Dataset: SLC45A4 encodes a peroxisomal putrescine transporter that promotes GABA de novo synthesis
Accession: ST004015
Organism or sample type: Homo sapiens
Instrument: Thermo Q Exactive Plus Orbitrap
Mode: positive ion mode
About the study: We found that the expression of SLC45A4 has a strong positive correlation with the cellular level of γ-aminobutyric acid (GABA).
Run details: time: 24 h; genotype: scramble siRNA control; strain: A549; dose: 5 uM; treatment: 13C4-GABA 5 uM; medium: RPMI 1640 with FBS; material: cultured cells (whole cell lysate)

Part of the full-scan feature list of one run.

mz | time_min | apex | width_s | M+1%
234.133 | 4.55 | 1.4e5 | 133 | -
284.185 | 4.56 | 2.3e5 | 98 | -
284.098 | 4.57 | 7.9e4 | 13 | -
306.263 | 4.57 | 4.4e4 | 92 | -
217.107 | 4.57 | 1.7e5 | 109 | 12
125.986 | 4.57 | 7.1e4 | 15 | -
142.086 | 4.57 | 3.4e4 | 142 | -
146.980 | 4.58 | 1.3e5 | 134 | -
277.014 | 4.58 | 3.7e4 | 9 | -
285.990 | 4.58 | 3.4e4 | 8 | -
292.991 | 4.59 | 9.6e4 | 8 | -
195.011 | 4.59 | 7.0e4 | 7 | -
236.038 | 4.59 | 5.7e4 | 8 | -
398.988 | 4.59 | 4.0e4 | 6 | -
210.989 | 4.59 | 3.5e4 | 5 | -
144.982 | 4.59 | 2.9e5 | 133 | -
252.015 | 4.59 | 1.1e5 | 7 | -
368.977 | 4.59 | 1.0e5 | 12 | -
353.000 | 4.59 | 6.8e4 | 13 | -
328.001 | 4.59 | 5.7e4 | 8 | -
135.003 | 4.59 | 3.6e4 | 6 | -
128.057 | 4.59 | 3.5e4 | 8 | -
329.980 | 4.59 | 3.2e4 | 8 | -
149.013 | 4.60 | 5.6e4 | 43 | -
184.096 | 4.60 | 3.6e4 | 48 | -
416.373 | 4.61 | 9.4e4 | 94 | -
407.283 | 4.63 | 2.3e5 | 94 | -
436.341 | 4.63 | 1.5e5 | 64 | -
372.065 | 4.65 | 3.1e4 | 62 | -
196.118 | 4.65 | 3.3e4 | 199 | -
156.102 | 4.67 | 5.1e4 | 230 | -
464.373 | 4.68 | 3.3e4 | 64 | -
432.387 | 4.70 | 5.5e4 | 65 | -
408.285 | 4.70 | 4.0e4 | 67 | -
98.060 | 4.70 | 3.1e4 | 169 | -
388.211 | 4.70 | 2.8e5 | 95 | -
437.345 | 4.70 | 4.9e4 | 64 | -
262.164 | 4.71 | 4.6e4 | 100 | -
187.191 | 4.71 | 3.8e4 | 62 | -
89.035 | 4.72 | 9.4e4 | 12 | -
